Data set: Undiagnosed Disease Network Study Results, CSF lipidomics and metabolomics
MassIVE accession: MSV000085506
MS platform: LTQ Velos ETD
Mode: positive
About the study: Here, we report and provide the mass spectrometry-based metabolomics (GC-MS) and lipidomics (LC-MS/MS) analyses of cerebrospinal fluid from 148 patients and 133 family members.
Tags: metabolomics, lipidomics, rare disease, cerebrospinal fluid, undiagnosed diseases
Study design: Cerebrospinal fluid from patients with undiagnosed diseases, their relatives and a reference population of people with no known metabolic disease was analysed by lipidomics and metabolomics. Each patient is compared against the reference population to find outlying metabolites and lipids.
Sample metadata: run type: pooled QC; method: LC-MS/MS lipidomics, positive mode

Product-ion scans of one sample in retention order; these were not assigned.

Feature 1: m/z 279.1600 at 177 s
146.0683(0.42)
149.0121(0.22)
174.1947(0.04)
205.0118(1.00)
209.1307(0.02)
219.0634(0.02)
247.1216(0.03)
261.2433(0.10)

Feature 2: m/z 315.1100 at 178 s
111.9617(0.26)
121.0648(0.89)
190.0114(0.30)
255.1141(0.43)
255.1576(0.36)
283.1079(0.65)
284.2010(0.34)
297.1842(1.00)

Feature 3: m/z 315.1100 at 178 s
102.1267(0.15)
187.1395(0.16)
216.0522(0.46)
226.2724(0.13)
227.1974(0.13)
245.1744(0.17)
255.1287(0.36)
256.7894(0.23)
260.2239(0.13)
269.2519(0.16)
271.0314(0.14)
283.1795(0.22)
297.1540(1.00)
298.1834(0.25)

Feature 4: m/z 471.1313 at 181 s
381.3048(0.13)
385.1918(0.06)
386.0707(0.07)
388.9647(0.06)
411.0534(0.32)
412.1173(0.08)
413.1978(0.17)
426.8194(0.11)
428.4030(0.08)
435.1693(0.06)
439.1646(0.18)
440.0589(0.07)
453.2050(1.00)
454.4013(0.22)

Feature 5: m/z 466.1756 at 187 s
337.0239(0.19)
393.0867(1.00)
449.1485(0.11)

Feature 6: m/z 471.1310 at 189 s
181.1237(0.07)
351.2421(0.12)
381.2516(0.19)
411.2101(0.31)
412.3015(0.10)
413.1647(0.22)
415.1117(0.09)
427.1128(0.10)
428.0974(0.08)
435.2941(0.13)
439.2968(0.21)
453.3483(1.00)
454.3612(0.26)
462.2077(0.07)

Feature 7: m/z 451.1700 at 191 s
165.0314(0.15)
175.0158(0.06)
231.0784(0.08)
275.0684(0.04)
313.1201(0.05)
321.0293(0.06)
331.1310(1.00)
339.0400(0.13)
369.1831(0.08)
377.0919(0.43)
387.1938(0.57)
395.1022(0.92)
433.1547(0.55)
451.1651(0.41)

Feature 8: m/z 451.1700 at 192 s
331.0839(0.05)
377.0020(0.02)
387.1392(0.59)
394.2242(0.04)
395.0923(1.00)
433.1064(0.50)

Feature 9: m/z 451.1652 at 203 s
331.1636(0.05)
387.1774(0.49)
395.0750(1.00)
433.1841(0.43)

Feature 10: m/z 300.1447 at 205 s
196.1632(0.10)
212.2373(0.08)
237.2383(0.08)
239.1804(0.05)
240.2235(0.07)
241.0135(0.09)
256.2921(0.05)
264.2212(0.05)
268.3021(0.21)
269.2929(0.24)
272.2359(0.05)
281.2567(0.08)
282.1839(0.49)
283.1130(1.00)

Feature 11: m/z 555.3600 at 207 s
140.1487(0.03)
166.1209(0.05)
216.0956(0.20)
298.1349(0.83)
341.2022(0.28)
367.2936(0.02)
416.1569(0.03)
423.2576(1.00)

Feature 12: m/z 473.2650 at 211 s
383.0997(0.15)
409.2624(0.57)
410.2370(0.16)
413.0564(1.00)
414.1532(0.21)
415.1528(0.19)
417.1320(0.28)
425.4926(0.50)
429.0666(0.13)
437.2809(0.13)
454.5561(0.14)
455.3434(0.48)
456.2689(0.19)
467.4491(0.63)

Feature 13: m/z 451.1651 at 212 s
331.1192(0.04)
387.1656(0.49)
395.0580(1.00)
433.1001(0.42)
451.1691(0.02)

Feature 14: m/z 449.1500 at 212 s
260.9930(0.10)
269.1306(0.02)
337.0240(0.36)
393.0864(1.00)
449.1455(0.25)

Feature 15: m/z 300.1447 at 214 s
160.1451(0.08)
195.0277(0.15)
196.1944(0.22)
238.1693(0.13)
240.2229(0.04)
241.0434(0.07)
256.2888(0.12)
258.2161(0.07)
259.1215(0.05)
264.2225(0.04)
268.2402(0.08)
281.2578(0.11)
282.1913(1.00)
283.1001(0.33)

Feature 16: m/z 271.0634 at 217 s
133.1104(0.17)
165.1245(0.49)
177.1541(0.16)
183.1417(0.18)
197.1382(0.14)
209.1190(0.42)
211.1699(0.15)
213.0287(0.10)
215.0184(0.13)
225.1997(0.13)
227.1086(0.16)
229.2193(0.20)
252.2543(0.16)
253.1367(1.00)

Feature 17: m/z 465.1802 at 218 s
331.0806(0.05)
377.0430(0.03)
387.1378(0.64)
409.0411(0.56)
433.0809(1.00)
433.6831(0.03)

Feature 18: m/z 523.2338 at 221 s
211.2315(0.04)
438.2547(0.03)
463.0367(0.21)
464.1791(0.04)
465.1412(1.00)
475.2869(0.02)
478.8986(0.04)
481.1821(0.02)
487.3627(0.03)
504.5388(0.05)
505.2322(0.12)
506.1912(0.08)
511.7340(0.02)
514.6942(0.04)

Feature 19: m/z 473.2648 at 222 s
314.9502(0.10)
409.1409(0.61)
410.1904(0.14)
413.0190(0.73)
414.0889(0.20)
415.0840(0.15)
417.1112(0.26)
425.4442(0.29)
430.8730(0.17)
437.3548(0.10)
454.4977(0.13)
455.1891(0.52)
456.0697(0.17)
467.4529(1.00)

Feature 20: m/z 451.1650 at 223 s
331.0999(0.04)
387.1723(0.50)
395.0843(1.00)
433.1813(0.45)

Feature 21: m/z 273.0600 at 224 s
132.1419(0.15)
133.1633(0.19)
139.1464(0.11)
157.1989(0.46)
169.1856(0.10)
201.1826(0.08)
213.1673(0.13)
215.1388(0.11)
227.1353(0.08)
231.1570(0.12)
237.2504(0.08)
241.1846(0.07)
245.3033(0.12)
255.1019(1.00)

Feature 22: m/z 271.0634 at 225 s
121.0964(0.18)
133.0390(0.30)
165.0751(0.68)
177.1867(0.33)
183.2109(0.13)
197.1725(0.18)
201.1364(0.12)
209.0721(0.86)
215.2220(0.19)
228.1716(0.22)
229.1672(0.14)
233.1367(0.15)
243.1460(0.14)
253.1855(1.00)

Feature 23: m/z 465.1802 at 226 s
331.1211(0.04)
377.0964(0.02)
387.1864(0.64)
409.0780(0.35)
433.1446(1.00)
433.8611(0.03)

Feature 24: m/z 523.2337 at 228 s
214.0432(0.37)
433.1566(1.00)
465.1829(0.95)
494.0936(0.34)

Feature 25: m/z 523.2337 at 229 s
443.2275(0.02)
463.1110(0.09)
465.1461(1.00)
481.1294(0.02)
488.0705(0.05)
506.2097(0.05)

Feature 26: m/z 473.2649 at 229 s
357.1147(0.05)
390.9565(0.05)
409.0509(0.29)
412.9975(0.19)
414.0660(0.05)
415.0471(0.08)
417.0679(0.15)
419.4436(0.06)
425.3744(0.45)
427.3658(0.08)
428.4610(0.06)
437.0929(0.05)
455.2484(0.22)
467.3505(1.00)

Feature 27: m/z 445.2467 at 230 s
157.0635(0.03)
253.1903(0.08)
271.1496(0.93)
362.9898(0.04)
385.1368(0.03)
386.8304(0.02)
399.2393(0.18)
401.0299(0.02)
409.2126(0.04)
413.3200(0.03)
427.2170(0.77)
428.2666(1.00)
429.1272(0.17)

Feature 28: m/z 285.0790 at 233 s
203.0166(0.18)
211.1463(0.36)
213.0232(0.16)
225.1253(0.60)
227.1242(0.26)
229.1504(0.48)
239.1471(0.24)
242.7505(0.44)
249.3087(0.18)
253.1976(0.21)
256.0948(0.19)
257.1804(0.41)
267.2011(1.00)
268.0767(0.20)

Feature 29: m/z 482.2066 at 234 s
386.2838(0.08)
387.2977(0.03)
404.1682(0.17)
409.0482(0.10)
423.0138(0.04)
425.0812(0.03)
426.1390(0.05)
432.1253(0.03)
433.0965(0.05)
440.0053(0.09)
440.7559(0.04)
450.1418(0.14)
464.4172(0.14)
465.1704(1.00)

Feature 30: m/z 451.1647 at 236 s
331.1989(0.04)
387.1607(0.51)
395.0726(1.00)
433.1246(0.46)
434.1785(0.03)

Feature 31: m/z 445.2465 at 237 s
253.1616(0.07)
271.1969(0.64)
311.3396(0.06)
347.1068(0.08)
373.2365(0.05)
385.0694(0.10)
399.2776(0.14)
401.3795(0.08)
409.1487(0.23)
415.3536(0.07)
426.3667(0.18)
427.3123(0.71)
428.3350(1.00)
429.1554(0.33)

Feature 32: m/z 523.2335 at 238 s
445.2615(0.02)
448.9341(0.02)
463.1933(0.10)
465.1361(1.00)
487.0829(0.05)
504.5713(0.05)
505.1919(0.04)
505.9365(0.04)
514.0880(0.02)
514.8852(0.06)

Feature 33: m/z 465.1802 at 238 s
331.1416(0.04)
377.1794(0.02)
387.2019(0.64)
409.0861(0.40)
433.1383(1.00)
433.8011(0.03)

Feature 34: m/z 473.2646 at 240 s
331.0094(0.05)
352.9461(0.03)
388.2213(0.04)
409.1576(0.06)
413.1593(0.11)
414.1507(0.03)
417.0704(0.05)
419.6904(0.06)
425.3163(0.33)
433.0457(0.03)
455.0266(0.07)
461.8634(0.04)
467.3714(1.00)
468.2241(0.03)

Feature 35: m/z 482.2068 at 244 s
422.2569(0.03)
423.0777(0.05)
425.1157(0.03)
426.1675(0.03)
440.2060(0.14)
453.1240(0.02)
464.3112(0.08)
465.1722(1.00)

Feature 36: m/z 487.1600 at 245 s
244.1859(1.00)
405.2561(0.07)
406.2113(0.05)
407.2845(0.03)
426.1359(0.04)
427.1556(0.03)
431.1653(0.09)
439.9330(0.19)
455.2198(0.02)
468.3353(0.02)
469.2925(0.06)
481.9249(0.05)

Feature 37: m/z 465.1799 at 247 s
331.1021(0.04)
377.0512(0.02)
387.1815(0.62)
409.0620(0.42)
433.1386(1.00)

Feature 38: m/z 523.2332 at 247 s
238.0359(0.02)
463.1118(0.03)
465.1514(1.00)
506.2661(0.11)
515.0418(0.04)

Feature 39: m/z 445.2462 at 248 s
315.3415(0.06)
409.3429(0.03)
427.3526(0.38)
428.2908(1.00)
429.1826(0.07)
436.8828(0.03)

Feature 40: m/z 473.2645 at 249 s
119.0857(0.32)
125.8412(0.21)
132.0788(0.20)
133.0867(0.55)
155.8186(0.27)
156.0731(0.21)
205.1247(0.26)
315.0488(0.29)
342.1967(0.20)
361.6675(0.18)
409.1752(1.00)
420.2575(0.26)

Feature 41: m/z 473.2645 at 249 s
127.1408(0.07)
300.2199(0.04)
360.3519(0.05)
374.7989(0.04)
409.1855(0.08)
413.0245(0.08)
415.1557(0.13)
425.3979(0.71)
452.0991(0.05)
455.3399(0.05)
461.8986(0.11)
464.2640(0.05)
467.3854(1.00)
468.3239(0.05)

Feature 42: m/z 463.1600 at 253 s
275.0084(0.14)
351.0400(0.22)
407.1025(1.00)
463.1653(0.32)

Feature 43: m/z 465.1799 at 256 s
331.1531(0.05)
377.0759(0.03)
387.1458(0.65)
408.4710(0.02)
409.1135(0.49)
433.1199(1.00)
433.7899(0.03)

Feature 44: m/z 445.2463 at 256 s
203.2282(0.14)
255.2720(0.16)
271.1433(0.38)
300.2593(0.31)
303.1923(0.17)
316.9407(0.28)
341.0697(0.12)
360.2064(0.21)
386.2869(0.28)
389.4160(0.21)
412.3489(0.14)
427.2813(0.98)
428.4071(1.00)
429.0822(0.64)

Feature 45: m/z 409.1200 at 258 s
331.1212(0.64)
377.0960(1.00)

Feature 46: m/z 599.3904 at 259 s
159.0525(0.06)
166.1375(0.06)
184.1355(0.18)
202.0800(0.04)
216.0815(0.84)
298.1472(1.00)
298.8615(0.04)
302.1676(0.37)
385.2117(0.76)
416.1965(0.55)
424.3433(0.05)
467.3049(0.89)
499.2716(0.16)
538.3062(0.07)

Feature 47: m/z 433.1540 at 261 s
321.0322(0.15)
347.0837(0.03)
377.1386(1.00)
387.2019(0.02)
388.2026(0.03)

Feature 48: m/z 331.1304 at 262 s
83.0892(0.09)
101.0220(0.04)
174.9746(0.73)
181.0355(0.05)
227.0377(0.09)
231.0346(0.41)
271.0594(0.02)
275.0639(1.00)
301.0644(0.02)
313.1522(0.05)

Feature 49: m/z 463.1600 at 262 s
275.0085(0.09)
351.0401(0.17)
407.1026(1.00)
463.1651(0.27)

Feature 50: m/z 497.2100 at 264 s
97.0049(0.18)
167.0472(0.09)
189.0316(0.20)
197.0579(0.50)
241.0631(0.15)
245.0943(1.00)
301.1569(0.36)
370.1869(0.15)
371.1897(0.07)
401.2096(0.55)
419.2204(0.16)
440.1327(0.17)
441.1349(0.09)
447.1705(0.12)

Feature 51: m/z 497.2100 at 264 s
197.0117(0.13)
301.0732(0.03)
371.1751(0.03)
401.1766(0.45)
419.1559(1.00)
419.8479(0.03)
440.1205(0.09)
441.1053(0.16)
447.1375(0.24)
454.8486(0.03)
465.1320(0.58)
466.1263(0.03)
479.1532(0.27)

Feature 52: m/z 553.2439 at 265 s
409.3292(0.03)
465.1234(0.16)
466.2018(0.26)
493.1419(0.05)
495.1219(1.00)
535.0890(0.03)
536.4014(0.02)
544.5964(0.09)

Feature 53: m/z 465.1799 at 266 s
331.1361(0.05)
377.0965(0.03)
387.1913(0.66)
408.2694(0.02)
409.1260(0.24)
433.1376(1.00)
433.8017(0.02)

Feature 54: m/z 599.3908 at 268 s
158.9949(0.05)
166.1382(0.04)
184.1368(0.60)
202.0582(0.03)
216.0849(0.57)
298.1652(1.00)
298.8154(0.04)
302.1447(0.23)
385.2446(0.27)
416.1842(0.06)
459.2441(0.08)
467.3195(0.30)
499.2550(0.68)
500.2119(0.03)

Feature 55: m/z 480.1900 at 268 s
179.0465(0.10)
351.0404(0.09)
407.1024(1.00)
424.1392(0.02)
463.1649(0.44)
480.1948(0.05)

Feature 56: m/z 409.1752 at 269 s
245.1321(0.03)
331.1161(0.68)
351.1392(0.05)
352.0262(0.16)
353.0807(0.13)
377.0212(1.00)
391.2073(0.06)

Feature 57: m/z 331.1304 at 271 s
83.0315(0.11)
101.0659(0.04)
174.9967(0.71)
181.0089(0.07)
226.9863(0.10)
231.0324(0.43)
275.0341(1.00)
301.0659(0.02)
313.1459(0.04)

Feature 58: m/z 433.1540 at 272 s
146.9945(0.04)
320.9998(0.28)
347.0465(0.06)
377.0377(1.00)
377.7820(0.03)
387.1805(0.05)
388.1717(0.11)
396.1680(0.03)
414.3291(0.03)
415.2735(0.02)

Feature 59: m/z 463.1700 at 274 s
275.0086(0.14)
351.0402(0.21)
406.1270(0.03)
407.1027(1.00)
463.1644(0.34)

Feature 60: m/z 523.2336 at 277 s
316.8272(0.05)
387.2484(0.05)
403.7715(0.03)
411.2464(0.03)
463.1227(0.12)
464.1897(0.09)
465.2336(1.00)
467.0527(0.05)
470.3441(0.04)
485.0927(0.14)
487.1575(0.04)
505.2597(0.07)
517.1633(0.03)
518.2681(0.04)

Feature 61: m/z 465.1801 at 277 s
331.1087(0.05)
377.1052(0.02)
387.1489(0.64)
409.0760(0.30)
433.1152(1.00)

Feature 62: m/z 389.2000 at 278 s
175.0157(0.03)
177.0208(0.02)
233.0848(0.03)
277.0752(0.03)
331.1293(0.05)
332.1347(0.26)
333.1368(1.00)
389.1999(0.32)

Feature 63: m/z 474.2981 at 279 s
194.0478(0.04)
214.1026(0.04)
244.0729(0.09)
268.7199(0.05)
288.1985(0.04)
300.1363(1.00)
331.1317(0.31)
356.1989(0.24)
358.0146(0.04)
387.1954(0.15)
409.1734(0.08)

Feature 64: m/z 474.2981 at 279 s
300.1144(0.31)
330.2980(0.07)
331.1560(0.14)
356.1984(0.82)
371.0352(0.06)
387.1515(1.00)
414.2122(0.05)
418.1939(0.19)
425.8147(0.06)
455.3560(0.10)
456.2083(0.20)
457.3181(0.13)
465.0471(0.05)
467.9235(0.19)

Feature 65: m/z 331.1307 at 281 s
83.0782(0.09)
101.0694(0.05)
174.9856(0.74)
181.0121(0.06)
226.9990(0.08)
231.0215(0.39)
275.0361(1.00)
313.2150(0.04)

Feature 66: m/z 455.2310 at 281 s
91.0186(0.03)
118.9990(0.04)
148.9252(0.04)
159.0624(0.04)
199.8268(0.05)
221.2315(0.04)
267.7911(0.04)
331.1315(1.00)
387.1935(0.51)
441.0962(0.04)
444.1557(0.04)

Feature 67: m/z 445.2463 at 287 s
133.0845(0.70)
198.9849(0.33)
208.9403(0.32)
249.0485(0.37)
305.2603(0.62)
333.2220(0.60)
347.1009(0.96)
362.9727(0.32)
386.2104(0.41)
388.0805(0.30)
391.1577(0.32)
427.2431(0.80)
429.0634(1.00)
436.7304(0.46)

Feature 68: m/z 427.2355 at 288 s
129.0440(0.10)
185.1137(0.50)
203.0991(0.28)
269.2561(0.74)
287.1034(0.15)
315.2435(0.91)
334.0874(0.12)
353.2133(0.11)
367.1523(0.25)
368.7201(0.14)
391.2410(0.12)
395.2243(0.09)
409.2625(1.00)
410.3226(0.44)

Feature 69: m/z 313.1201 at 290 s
83.0412(0.60)
138.1426(0.06)
175.0870(0.24)
227.0403(0.07)
231.0552(0.02)
239.1346(0.02)
257.0021(1.00)
283.1859(0.04)
295.1913(0.04)

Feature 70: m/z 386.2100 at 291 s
103.1107(0.05)
211.2450(0.10)
278.0966(0.03)
287.0858(0.04)
301.0326(0.03)
313.1915(0.03)
315.2633(0.04)
322.6609(0.04)
326.2942(0.15)
331.1483(0.21)
342.3494(0.08)
350.3604(0.07)
369.1797(1.00)
369.8125(0.04)

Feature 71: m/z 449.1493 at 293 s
147.1172(0.04)
260.9927(0.33)
337.0241(0.55)
354.1918(0.04)
392.1462(0.02)
393.0868(1.00)
449.1491(0.44)

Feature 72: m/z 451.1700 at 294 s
117.0101(0.04)
165.0314(0.15)
175.0157(0.06)
231.0784(0.08)
313.1202(0.05)
321.0292(0.06)
331.1310(1.00)
339.0402(0.13)
369.1830(0.08)
377.0919(0.43)
387.1938(0.57)
395.1020(0.91)
433.1547(0.53)
451.1648(0.43)

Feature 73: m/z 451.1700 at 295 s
331.0892(0.05)
377.0442(0.02)
387.1422(0.58)
393.0357(0.02)
394.0898(0.11)
395.0379(1.00)
395.7159(0.02)
433.0717(0.50)

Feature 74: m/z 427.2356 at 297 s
129.1274(0.17)
159.0468(0.17)
185.1406(0.46)
203.1125(0.10)
269.1861(0.82)
277.1691(0.13)
297.1773(0.18)
315.2056(1.00)
334.2708(0.17)
364.1273(0.12)
367.2091(0.30)
369.1782(0.23)
381.3885(0.11)
410.3755(0.57)

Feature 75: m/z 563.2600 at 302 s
443.0925(0.03)
451.2344(0.03)
465.1941(0.02)
478.1528(0.04)
503.1152(0.10)
504.0626(0.03)
505.2800(0.07)
507.0962(1.00)
527.2927(0.04)
533.1975(0.02)
544.3271(0.03)
545.3022(0.15)
546.3644(0.03)
554.1093(0.05)

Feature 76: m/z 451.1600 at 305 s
165.0315(0.16)
175.0159(0.06)
231.0786(0.07)
260.9929(0.05)
313.1204(0.05)
321.0295(0.07)
331.1314(1.00)
339.0404(0.13)
369.1834(0.08)
377.0922(0.43)
387.1942(0.58)
395.1021(0.91)
433.1552(0.54)
451.1650(0.45)

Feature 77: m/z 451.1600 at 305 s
331.1434(0.05)
377.1941(0.02)
387.2126(0.59)
393.2117(0.04)
394.2468(0.20)
395.1216(1.00)
433.1566(0.48)

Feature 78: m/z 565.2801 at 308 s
104.1074(0.05)
162.1302(0.03)
173.0169(0.03)
198.1667(0.03)
236.1337(0.03)
281.7744(0.04)
311.1952(0.03)
331.1336(0.04)
374.1315(0.03)
387.1933(0.12)
395.1012(0.17)
433.1560(0.10)
451.1647(1.00)
509.2165(0.23)

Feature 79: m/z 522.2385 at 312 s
353.2712(0.02)
422.4192(0.06)
449.0888(1.00)
463.1455(0.04)
464.3153(0.05)
466.1293(0.11)
467.1577(0.02)
504.4149(0.15)
505.2000(0.41)
514.0860(0.04)

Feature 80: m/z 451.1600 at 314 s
117.0101(0.04)
165.0313(0.17)
175.0157(0.06)
231.0784(0.08)
313.1210(0.05)
321.0296(0.07)
331.1312(1.00)
339.0401(0.15)
369.1832(0.07)
377.0920(0.44)
387.1939(0.57)
395.1024(0.98)
433.1549(0.49)
451.1653(0.37)

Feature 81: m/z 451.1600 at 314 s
331.1246(0.04)
387.1771(0.45)
394.1913(0.02)
395.1074(1.00)
433.1469(0.38)

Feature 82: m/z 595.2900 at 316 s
425.1126(0.10)
481.1757(1.00)
539.2294(0.28)
595.2930(0.03)

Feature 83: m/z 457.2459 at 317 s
156.1944(1.00)
157.1445(0.12)
251.0620(0.07)
345.2388(0.09)
372.1773(0.10)
396.2550(0.08)
397.1216(0.30)
398.1570(0.13)
399.1506(0.19)
413.1429(0.15)
425.2534(0.06)
438.4835(0.13)
439.3650(0.39)
440.2471(0.07)

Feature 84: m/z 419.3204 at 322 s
133.0843(0.04)
134.0906(0.04)
149.0791(0.02)
150.0855(0.03)
162.1109(0.22)
163.1171(0.46)
190.0837(0.06)
191.0899(0.88)
191.1114(0.03)
192.0959(1.00)
208.1164(0.03)
209.1226(0.66)
372.3097(0.04)
373.3156(0.08)

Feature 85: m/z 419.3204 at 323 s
162.1533(0.03)
163.1395(0.05)
190.1154(0.02)
191.1223(0.15)
192.1043(0.13)
208.2116(0.11)
209.1415(1.00)
372.3466(0.07)
373.3220(0.10)
400.3335(0.17)
401.3122(0.27)
410.7658(0.02)

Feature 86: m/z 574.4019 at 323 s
133.0859(0.49)
158.1684(0.10)
175.1124(0.12)
177.1089(0.13)
183.8074(0.10)
184.0736(1.00)
257.1908(0.13)
275.2010(0.23)
366.2342(0.10)
371.1607(0.11)
434.2733(0.11)
504.6569(0.11)
516.2339(0.46)
561.8906(0.10)

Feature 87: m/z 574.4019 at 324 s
184.0458(0.04)
488.4490(0.04)
489.4427(0.05)
497.3739(0.04)
507.8190(0.06)
514.4328(0.07)
515.3945(0.07)
516.2405(0.07)
517.2148(0.07)
538.0770(0.04)
555.3452(0.04)
556.3203(0.11)
557.3109(1.00)
565.5337(0.12)

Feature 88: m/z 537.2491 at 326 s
97.8845(0.02)
181.0261(0.07)
213.7943(0.02)
224.0078(0.02)
281.0494(0.03)
282.0501(0.03)
313.7496(0.02)
317.2363(0.03)
369.1830(1.00)
372.2835(0.02)
375.1507(0.04)
447.1697(0.19)
479.1961(0.08)
517.5490(0.02)

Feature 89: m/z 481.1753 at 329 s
165.0313(0.07)
181.0263(0.05)
195.0420(0.48)
245.0940(0.02)
283.1096(0.03)
313.1202(0.11)
369.0507(0.12)
369.1828(0.10)
425.1128(1.00)
481.1755(0.30)

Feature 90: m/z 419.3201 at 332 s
133.0843(0.04)
134.0905(0.04)
149.0792(0.02)
150.0857(0.03)
162.1108(0.24)
163.1170(0.47)
190.0836(0.07)
191.0898(0.90)
191.1109(0.02)
192.0959(1.00)
208.1164(0.03)
209.1225(0.68)
372.3099(0.05)
373.3156(0.08)

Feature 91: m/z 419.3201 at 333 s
162.1101(0.02)
163.1108(0.05)
190.1301(0.02)
191.0798(0.15)
192.0802(0.13)
208.1024(0.11)
209.0921(1.00)
372.2946(0.07)
373.2686(0.10)
400.2864(0.16)
401.2704(0.26)
